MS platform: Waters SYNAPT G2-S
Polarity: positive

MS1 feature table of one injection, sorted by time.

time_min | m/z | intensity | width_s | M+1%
12.87 | 548.206 | 7.6e2 | 8 | 38
12.87 | 330.181 | 7.2e2 | 17 | -
12.87 | 521.229 | 6.5e2 | 27 | -
12.87 | 271.190 | 6.3e2 | 41 | -
12.87 | 255.170 | 5.6e2 | 55 | -
12.90 | 531.281 | 1.1e3 | 39 | -
12.90 | 632.257 | 7.2e2 | 41 | -
12.99 | 227.160 | 8.5e2 | 11 | -
12.99 | 283.180 | 6.7e2 | 20 | -
12.99 | 309.688 | 6.6e2 | 12 | -
12.99 | 573.274 | 6.2e2 | 19 | -
13.02 | 402.704 | 1.3e3 | 19 | -
13.02 | 521.233 | 1.2e3 | 19 | -
13.02 | 553.219 | 9.7e2 | 29 | -
13.02 | 544.265 | 8.9e2 | 75 | -
13.02 | 465.221 | 8.0e2 | 15 | -
13.02 | 450.223 | 6.2e2 | 19 | -
13.02 | 356.248 | 6.1e2 | 27 | -
13.02 | 281.632 | 5.7e2 | 18 | -
13.02 | 513.240 | 5.7e2 | 14 | -
13.04 | 504.248 | 1.3e3 | 11 | -
13.04 | 712.014 | 7.6e2 | 10 | -
13.04 | 500.252 | 7.4e2 | 11 | -
13.04 | 310.186 | 1.3e3 | 34 | -
13.04 | 422.207 | 7.1e2 | 19 | -
13.04 | 609.013 | 7.0e2 | 19 | -
13.04 | 227.122 | 6.0e2 | 8 | -
13.04 | 371.173 | 5.8e2 | 16 | -
13.10 | 637.275 | 5.8e2 | 12 | -
13.12 | 365.201 | 1.1e3 | 13 | -
13.12 | 559.264 | 1.0e3 | 15 | -
13.12 | 259.099 | 6.4e2 | 19 | -
13.12 | 507.218 | 5.7e2 | 13 | -
13.14 | 466.193 | 1.0e3 | 10 | -
13.14 | 363.138 | 1.0e3 | 15 | -
13.14 | 146.079 | 9.6e2 | 29 | -
13.14 | 616.280 | 8.2e2 | 15 | -
13.14 | 297.180 | 7.2e2 | 15 | -
13.14 | 345.131 | 6.2e2 | 11 | -
13.14 | 575.203 | 6.2e2 | 33 | -
13.17 | 268.661 | 9.5e2 | 20 | -
13.17 | 169.098 | 7.2e2 | 20 | -
13.17 | 309.159 | 5.6e2 | 14 | -
13.19 | 662.011 | 6.1e2 | 15 | -
13.19 | 277.018 | 5.7e2 | 47 | -
13.20 | 411.238 | 9.7e2 | 42 | -
13.20 | 701.312 | 8.3e2 | 8 | -
13.20 | 271.195 | 7.9e2 | 17 | -
13.20 | 324.685 | 7.5e2 | 13 | -
13.20 | 294.648 | 6.2e2 | 15 | -
13.21 | 311.173 | 9.2e2 | 4 | -
13.21 | 643.325 | 9.0e2 | 10 | -
13.21 | 714.012 | 8.1e2 | 15 | -
13.24 | 590.303 | 1.1e3 | 57 | -
13.24 | 701.308 | 1.0e3 | 35 | -
13.24 | 360.197 | 8.1e2 | 11 | -
13.25 | 332.191 | 1.1e3 | 4 | 30
13.25 | 210.139 | 1.0e3 | 8 | -
13.25 | 625.319 | 7.8e2 | 8 | -
13.25 | 283.182 | 5.9e2 | 27 | -
13.25 | 364.708 | 1.2e3 | 19 | -
13.25 | 333.124 | 1.2e3 | 8 | -
13.25 | 442.027 | 1.2e3 | 31 | -
13.25 | 199.134 | 1.2e3 | 4 | -
13.25 | 311.166 | 1.0e3 | 15 | -
13.25 | 245.625 | 9.8e2 | 16 | -
13.25 | 446.211 | 9.7e2 | 3 | -
13.25 | 302.171 | 9.3e2 | 42 | -
13.25 | 560.274 | 9.0e2 | 16 | -
13.25 | 359.699 | 8.9e2 | 20 | -
13.25 | 368.196 | 8.2e2 | 4 | -
13.25 | 565.256 | 7.1e2 | 4 | -
13.25 | 268.135 | 6.6e2 | 3 | -
13.25 | 822.303 | 6.4e2 | 8 | -
13.25 | 603.026 | 6.2e2 | 8 | -
13.25 | 302.155 | 6.0e2 | 16 | -
13.26 | 327.204 | 1.2e3 | 20 | 25
13.26 | 546.280 | 9.5e2 | 20 | -
13.26 | 306.195 | 8.5e2 | 40 | -
13.26 | 652.280 | 7.6e2 | 26 | -
13.26 | 637.271 | 6.6e2 | 1 | -
13.26 | 708.280 | 5.9e2 | 1 | -
13.26 | 389.154 | 1.1e3 | 30 | -
13.26 | 171.101 | 1.1e3 | 16 | -
13.26 | 343.197 | 9.9e2 | 8 | -
13.26 | 249.142 | 7.5e2 | 16 | -
13.35 | 479.239 | 8.6e2 | 16 | -
13.35 | 294.668 | 8.5e2 | 6 | -
13.35 | 531.318 | 8.5e2 | 28 | -
13.35 | 245.642 | 8.0e2 | 33 | -
13.35 | 529.301 | 7.1e2 | 25 | 48
13.35 | 422.236 | 6.9e2 | 31 | -
13.35 | 637.319 | 6.8e2 | 20 | -
13.38 | 359.217 | 1.0e3 | 10 | -
13.38 | 544.304 | 7.5e2 | 36 | -
13.38 | 552.058 | 7.2e2 | 19 | -
13.38 | 455.218 | 6.4e2 | 15 | -
13.38 | 363.163 | 6.2e2 | 5 | -
13.38 | 283.111 | 5.7e2 | 21 | -
13.41 | 590.346 | 7.8e2 | 15 | -
